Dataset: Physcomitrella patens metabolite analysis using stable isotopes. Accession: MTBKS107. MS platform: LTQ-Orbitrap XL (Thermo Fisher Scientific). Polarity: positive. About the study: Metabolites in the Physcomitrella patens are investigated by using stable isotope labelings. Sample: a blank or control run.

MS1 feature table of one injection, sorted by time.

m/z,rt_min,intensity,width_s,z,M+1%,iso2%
242.211,38.26,3.2e4,21,-,-,-
448.291,38.35,2.8e4,752,1,31,-
506.333,38.35,1.8e4,689,-,-,-
172.170,38.48,3.0e4,15,-,-,-
330.228,38.48,2.9e4,103,-,-,-
357.217,38.56,2.0e4,13,-,-,-
330.264,38.82,1.7e4,31,1,22,-
292.248,39.12,4.2e4,15,1,16,-
454.368,39.21,4.2e4,10,-,-,-
327.008,39.33,3.5e4,23,-,-,-
329.005,39.33,3.0e4,23,-,-,-
300.253,39.85,6.3e4,18,1,18,-
357.246,39.85,2.8e4,33,-,-,-
468.384,39.89,6.3e4,10,1,30,-
389.112,39.89,5.6e4,444,-,-,-
255.195,39.89,3.5e4,28,1,17,-
432.296,39.89,2.0e4,732,-,-,-
374.290,39.98,2.3e4,145,1,21,-
374.254,40.32,2.9e4,330,-,-,-
288.253,40.41,5.7e4,13,-,-,-
496.340,40.66,4.2e4,20,1,23,-
256.227,40.83,4.7e4,21,1,16,-
358.295,40.96,3.6e4,33,1,19,-
313.237,40.96,2.9e4,41,1,22,-
257.211,41.09,4.1e4,26,1,17,-
239.201,41.09,2.6e4,23,1,17,-
279.126,41.26,4.4e4,651,-,-,-
471.246,41.40,4.7e4,425,-,-,-
358.368,41.44,2.4e4,13,-,-,-
267.232,41.58,2.0e4,22,-,-,-
374.363,41.62,3.3e4,11,-,-,-
314.342,41.62,1.9e4,14,-,-,-
440.410,41.71,3.5e4,11,-,-,-
326.378,42.07,2.9e4,11,-,-,-
496.340,42.29,8.9e4,13,1,24,-
227.201,42.38,3.2e4,24,1,18,-
346.295,42.38,1.7e4,40,1,27,-
540.426,42.61,3.6e4,11,-,-,-
223.064,42.70,8.1e4,19,-,-,-
297.082,42.70,7.8e4,16,-,-,-
315.093,42.70,2.6e4,16,-,-,-
341.251,42.87,2.7e4,304,1,25,-
345.282,42.92,2.6e4,437,-,-,-
480.157,43.36,1.9e4,347,-,-,-
294.228,43.41,1.7e4,19,-,-,-
279.159,43.85,6.2e4,13,1,17,-
463.131,43.90,5.8e4,422,-,-,-
111.020,43.90,2.8e4,503,-,-,-
295.227,44.03,2.9e4,27,-,-,-
327.253,44.03,2.0e4,16,-,-,-
468.441,44.12,4.9e4,11,1,28,-
200.201,44.25,1.7e5,13,1,10,-
354.319,44.92,2.2e4,394,-,-,-
386.399,45.10,1.9e4,14,-,-,-
568.457,45.15,6.2e4,11,1,37,-
327.078,45.33,3.8e4,13,1,18,-
475.297,45.46,2.0e4,94,-,-,-
267.172,45.50,8.0e4,13,-,-,-
342.300,45.50,6.8e4,16,1,22,-
223.988,45.50,3.7e4,829,-,-,-
314.269,45.50,2.5e4,19,-,-,-
312.230,45.50,2.0e4,13,-,-,-
384.311,45.50,1.7e4,16,-,-,-
297.242,45.55,1.0e5,16,1,17,-
271.227,45.73,1.8e4,30,-,-,-
576.411,45.82,1.9e4,16,-,-,-
316.285,45.91,1.2e5,16,1,19,-
532.385,46.04,3.3e4,16,1,35,-
488.358,46.26,3.1e4,16,1,24,-
546.488,46.26,1.8e4,19,1,31,-
355.284,46.31,1.8e4,35,-,-,-
444.332,46.40,3.4e4,16,1,22,-
472.363,46.40,2.4e4,16,1,31,-
235.169,46.40,2.4e4,16,-,-,-
299.258,46.49,5.0e4,16,1,22,-
281.248,46.49,3.9e4,62,1,23,-
428.337,46.53,3.9e4,16,1,25,-
400.306,46.53,2.8e4,16,1,24,-
384.311,46.67,1.9e4,13,-,-,-
356.280,46.71,2.3e4,16,-,-,-
343.266,47.03,6.7e4,72,-,-,-
414.431,47.12,2.9e4,21,1,26,-
389.112,47.25,1.6e5,13,1,26,15
297.082,47.25,5.6e4,13,-,-,-
329.287,47.74,2.8e4,546,1,21,-
313.227,47.79,1.9e4,13,-,-,-
519.139,48.01,2.5e4,387,-,-,-
554.176,48.05,8.6e4,416,1,31,-
537.150,48.10,1.8e4,395,-,-,-
269.248,48.18,1.3e5,16,1,20,-
279.159,48.36,4.1e5,16,1,18,1
149.023,48.36,1.4e5,16,1,8,-
205.086,48.36,8.8e4,13,1,13,-
283.263,48.67,2.9e4,42,-,-,-
267.268,49.07,1.8e4,306,-,-,-
556.173,49.16,2.2e4,318,-,-,-
433.379,49.20,2.2e4,13,-,-,-
226.159,49.42,4.0e4,16,-,-,-
287.162,49.55,3.9e4,153,-,-,-
228.232,49.60,5.0e4,16,-,-,-
